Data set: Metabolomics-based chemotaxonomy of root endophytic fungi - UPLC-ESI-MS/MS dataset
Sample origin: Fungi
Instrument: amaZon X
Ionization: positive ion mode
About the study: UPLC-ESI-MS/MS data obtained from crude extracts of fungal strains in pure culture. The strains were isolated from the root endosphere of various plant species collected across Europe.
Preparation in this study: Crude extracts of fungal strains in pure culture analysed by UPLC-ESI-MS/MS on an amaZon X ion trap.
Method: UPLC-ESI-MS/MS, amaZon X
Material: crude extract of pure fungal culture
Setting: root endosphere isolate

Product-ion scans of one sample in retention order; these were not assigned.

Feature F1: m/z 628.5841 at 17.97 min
[
404.064 0.37
405.083 0.10
516.195 1.00
517.148 0.33
518.155 0.05
]

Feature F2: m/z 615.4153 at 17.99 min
[
295.206 0.14
319.063 0.11
343.325 0.16
353.140 0.12
358.130 0.13
397.371 0.13
415.212 0.15
505.314 0.19
506.240 0.11
523.297 0.15
524.419 0.15
541.398 0.22
592.658 0.13
594.970 0.13
596.351 0.26
596.906 0.15
597.389 1.00
598.382 0.38
]

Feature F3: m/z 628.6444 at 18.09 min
[
404.081 0.36
405.069 0.12
516.197 1.00
517.174 0.41
518.191 0.08
]

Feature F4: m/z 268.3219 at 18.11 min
[
106.053 0.14
114.013 0.16
141.902 0.16
154.922 0.23
174.888 1.00
176.893 0.34
185.955 0.23
198.865 0.12
208.169 0.14
210.977 0.46
222.241 0.15
227.072 0.12
249.205 0.15
265.766 0.21
]

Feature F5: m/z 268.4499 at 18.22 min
[
137.106 0.29
154.809 0.21
155.177 0.27
174.909 1.00
176.927 0.25
186.012 0.88
207.054 0.21
210.812 0.61
220.889 0.22
226.272 0.26
244.854 0.25
245.829 0.24
248.749 0.40
249.188 0.21
263.825 0.44
264.734 0.21
266.810 0.29
]

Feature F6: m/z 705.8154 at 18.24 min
[
409.243 0.24
453.237 0.33
454.107 0.26
563.408 1.00
564.333 0.29
565.392 0.90
566.608 0.25
623.022 0.28
634.033 0.20
647.991 0.19
657.283 0.32
657.666 0.19
674.586 0.19
675.207 0.28
682.460 0.26
686.143 0.21
686.502 0.49
700.647 0.27
]

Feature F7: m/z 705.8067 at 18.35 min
[
453.217 0.37
494.209 0.20
524.553 0.22
562.494 0.24
563.424 1.00
564.499 0.29
565.374 0.41
587.286 0.31
659.019 0.27
663.584 0.26
680.414 0.33
681.426 0.28
683.517 0.23
685.957 0.39
693.678 0.30
694.649 0.21
695.039 0.21
700.398 0.26
]

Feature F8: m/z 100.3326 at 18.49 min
[
100.083 1.00
]

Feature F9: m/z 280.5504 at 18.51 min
[
111.053 0.39
153.105 0.36
164.959 0.48
182.135 0.77
187.007 0.36
205.032 0.42
258.008 0.95
259.926 0.45
260.767 0.65
261.114 0.93
264.723 0.40
265.030 0.73
275.923 0.64
276.272 0.36
276.709 1.00
276.871 0.39
278.205 0.45
278.737 0.43
]

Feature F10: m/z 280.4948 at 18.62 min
[
107.108 0.47
121.080 0.67
161.096 0.43
167.960 0.45
189.213 0.35
218.973 0.40
253.772 0.30
255.759 1.00
257.888 0.42
262.149 0.35
263.187 0.48
275.877 0.95
276.693 0.56
276.878 0.55
277.232 0.98
278.121 0.48
278.322 0.62
278.724 0.70
]

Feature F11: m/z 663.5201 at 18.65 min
[
495.197 0.19
496.218 0.19
551.229 0.83
552.214 0.34
553.286 0.06
597.664 0.04
607.280 1.00
608.246 0.31
608.419 0.04
615.527 0.06
647.330 0.14
]

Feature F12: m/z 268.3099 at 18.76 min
[
137.035 0.37
161.116 0.54
174.879 0.44
186.003 0.50
210.964 0.75
220.929 1.00
222.116 0.43
238.936 0.45
249.021 0.71
263.798 0.53
265.864 0.50
]

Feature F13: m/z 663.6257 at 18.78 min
[
495.204 0.24
496.212 0.15
497.143 0.05
551.268 0.72
552.241 0.29
553.291 0.06
607.286 1.00
608.265 0.24
616.397 0.05
617.439 0.05
647.345 0.08
648.213 0.05
]

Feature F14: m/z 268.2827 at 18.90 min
[
111.076 0.46
207.946 0.63
233.085 0.31
237.944 0.33
239.044 0.25
245.724 0.35
246.812 0.41
248.014 0.60
248.879 0.45
253.866 0.52
256.991 0.46
263.741 0.25
264.782 1.00
265.281 0.26
265.839 0.69
]

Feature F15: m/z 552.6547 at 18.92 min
[
359.825 0.18
361.819 1.00
362.813 0.13
455.135 0.14
490.814 0.16
491.339 0.19
491.701 0.12
492.075 0.21
492.366 0.11
492.862 0.10
493.871 0.11
497.814 0.12
523.304 0.19
523.732 0.13
527.706 0.10
530.991 0.10
533.352 0.11
539.182 0.11
]

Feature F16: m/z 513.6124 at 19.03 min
[
477.169 0.41
484.444 0.44
485.664 0.93
486.529 0.81
487.984 0.61
490.500 0.49
490.951 0.60
494.157 0.53
494.947 0.44
502.270 0.53
504.141 0.58
504.510 0.68
504.974 1.00
505.295 0.91
506.233 0.49
508.451 0.42
509.748 0.41
510.723 0.56
]

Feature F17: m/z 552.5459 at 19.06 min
[
296.272 0.43
311.192 1.00
359.801 0.57
487.772 0.89
490.460 0.34
493.313 0.67
493.898 0.34
495.086 0.51
495.430 0.70
498.081 0.52
501.567 0.60
518.155 0.45
522.303 0.44
525.085 0.36
534.216 0.41
534.418 1.00
540.397 0.36
542.652 0.64
]

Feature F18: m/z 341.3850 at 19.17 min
[
109.006 0.46
111.082 0.94
123.107 0.58
137.108 0.33
174.897 0.34
193.110 0.30
207.020 0.37
247.100 0.35
249.018 0.36
250.126 0.35
267.017 0.30
285.148 1.00
285.317 0.31
286.164 0.31
304.251 0.71
312.018 0.43
323.160 0.75
326.934 0.46
]

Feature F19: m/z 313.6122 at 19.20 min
[
103.046 1.00
109.101 0.69
111.007 0.50
121.055 0.22
123.057 0.54
134.986 0.33
137.076 0.30
179.071 0.26
181.111 0.24
201.803 0.23
219.070 0.38
233.084 0.35
238.197 0.51
257.204 0.64
266.934 0.32
276.009 0.32
297.255 0.22
306.995 0.27
]

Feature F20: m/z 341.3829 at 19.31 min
[
108.995 1.00
111.038 0.20
122.972 0.23
133.053 0.33
137.079 0.83
149.082 0.40
175.079 0.35
187.084 0.22
231.132 0.20
238.868 0.25
249.121 0.19
267.176 0.28
285.188 0.41
286.132 0.40
309.085 0.41
322.086 0.35
324.147 0.31
333.772 0.20
]

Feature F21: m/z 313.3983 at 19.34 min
[
102.991 0.44
109.013 0.45
111.052 0.35
121.056 0.19
123.002 0.58
125.017 0.47
137.109 0.51
151.042 0.69
219.207 0.49
237.299 0.27
238.086 0.24
239.087 0.38
257.182 1.00
258.150 0.20
265.203 0.37
266.251 0.20
284.972 0.34
294.258 0.28
]

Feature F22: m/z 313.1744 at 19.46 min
[
109.090 0.74
111.074 0.21
121.111 0.21
123.092 0.59
125.116 0.27
134.958 0.18
151.005 0.26
171.057 0.18
219.129 0.98
237.203 1.00
239.046 0.24
257.186 0.74
265.249 0.29
284.976 0.20
293.112 0.27
294.210 0.31
297.149 0.22
309.817 0.27
]

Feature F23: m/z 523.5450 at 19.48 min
[
225.137 0.87
268.328 0.55
280.283 0.66
297.060 0.89
312.804 0.91
330.759 0.95
383.147 0.62
453.462 0.64
462.867 0.69
482.225 1.00
483.929 0.82
485.445 0.89
495.160 0.68
500.809 0.69
502.053 0.84
503.703 0.87
507.411 0.60
516.361 0.65
]

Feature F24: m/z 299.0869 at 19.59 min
[
123.021 0.33
276.798 0.86
277.903 0.31
286.764 0.60
287.241 0.34
287.805 1.00
288.036 0.36
288.811 0.47
]

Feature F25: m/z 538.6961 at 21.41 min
[
364.688 1.00
365.164 0.15
365.694 0.40
366.937 0.13
382.464 0.24
382.800 0.19
383.089 0.24
383.376 0.33
383.721 0.47
384.444 0.13
386.337 0.12
387.139 0.19
411.962 0.12
420.777 0.12
421.070 0.17
513.677 0.12
534.585 0.23
536.293 0.12
]
